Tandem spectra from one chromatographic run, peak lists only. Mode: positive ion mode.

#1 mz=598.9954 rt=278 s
86.097 180 | 199.180 150 | 215.138 359 | 216.138 34 | 227.174 126 | 228.180 20 |
229.118 19 | 243.133 999 | 244.136 115 | 245.185 172 | 246.187 20 | 311.199 20 |
356.216 323 | 357.221 63 | 358.156 20 | 358.267 21 | 441.307 39 | 469.302 50

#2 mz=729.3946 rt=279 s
86.096 219 | 102.053 81 | 129.100 96 | 130.048 543 | 136.074 293 | 147.075 999 |
229.118 140 | 235.142 630 | 236.148 75 | 243.134 133 | 260.157 393 | 263.136 616 |
264.140 105 | 358.163 137 | 362.206 129 | 399.156 112 | 620.297 107 | 698.367 102

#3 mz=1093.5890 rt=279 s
147.076 799 | 235.143 290 | 260.159 999 | 263.138 395 | 362.206 225 | 373.243 426 |
620.294 205 | 733.379 219 | 850.423 637 | 850.926 576 | 851.433 248 | 906.968 412 |
907.470 301 | 907.969 291 | 964.011 286 | 964.513 228 | 1020.045 194 | 1093.587 612

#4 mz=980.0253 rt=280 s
86.096 471 | 136.074 371 | 235.143 727 | 245.185 626 | 263.138 644 | 521.226 346 |
634.309 324 | 679.827 400 | 680.330 276 | 736.369 264 | 800.889 999 | 801.392 743 |
801.893 384 | 857.432 415 | 857.935 406 | 858.436 234 | 913.974 286 | 980.024 693

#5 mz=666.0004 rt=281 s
86.095 61 | 136.075 441 | 235.141 166 | 245.187 50 | 263.134 100 | 540.007 105 |
622.030 999 | 623.033 145

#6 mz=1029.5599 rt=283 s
86.096 276 | 235.143 495 | 245.185 515 | 263.138 838 | 362.206 306 | 620.292 300 |
729.362 302 | 733.376 321 | 785.903 240 | 850.425 999 | 850.928 816 | 851.428 402 |
906.969 554 | 907.469 497 | 907.971 275 | 963.507 279 | 964.012 299 | 1029.557 716

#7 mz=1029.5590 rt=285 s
86.096 385 | 235.143 637 | 245.184 593 | 263.138 999 | 362.207 382 | 491.248 263 |
620.293 297 | 729.360 327 | 733.376 431 | 785.903 278 | 850.426 927 | 850.928 830 |
851.427 438 | 906.968 523 | 907.469 444 | 963.512 258 | 964.014 271 | 1029.562 603

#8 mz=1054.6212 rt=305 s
136.074 256 | 181.097 138 | 199.180 258 | 211.143 136 | 227.174 440 | 258.107 167 |
292.129 394 | 390.238 225 | 407.264 130 | 421.172 440 | 441.306 333 | 518.296 244 |
534.255 187 | 647.342 725 | 648.343 200 | 939.538 140 | 957.562 129 | 1054.624 999

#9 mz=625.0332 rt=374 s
331.954 12 | 393.969 24 | 413.976 16 | 415.972 17 | 455.987 24 | 475.994 25 |
477.988 43 | 540.006 114 | 541.009 15 | 558.016 44 | 622.029 999 | 623.032 169

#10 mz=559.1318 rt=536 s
223.065 85 | 225.040 61 | 285.015 57 | 287.012 73 | 299.064 57 | 356.070 58 |
357.070 104 | 358.068 47 | 559.131 999

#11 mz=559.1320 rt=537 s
223.063 58 | 225.061 56 | 285.007 41 | 286.005 52 | 287.002 54 | 299.062 88 |
301.054 63 | 355.066 54 | 357.065 90 | 358.070 64 | 559.133 999

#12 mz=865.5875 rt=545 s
81.071 30 | 265.243 32 | 267.264 59 | 283.015 38 | 339.286 36 | 603.538 29 |
605.550 999 | 606.553 619 | 607.560 164 | 809.654 46

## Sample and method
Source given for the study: food fermentation metagenome
Mass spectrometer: maXis
Preparation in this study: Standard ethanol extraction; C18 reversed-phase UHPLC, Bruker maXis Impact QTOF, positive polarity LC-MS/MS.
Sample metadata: extract: ethanol; food category: Infant_formula_NFS; method: C18 RP-UHPLC, positive polarity, maXis Impact
Dataset: GFOP - Food - Plate18 fermentedLQ
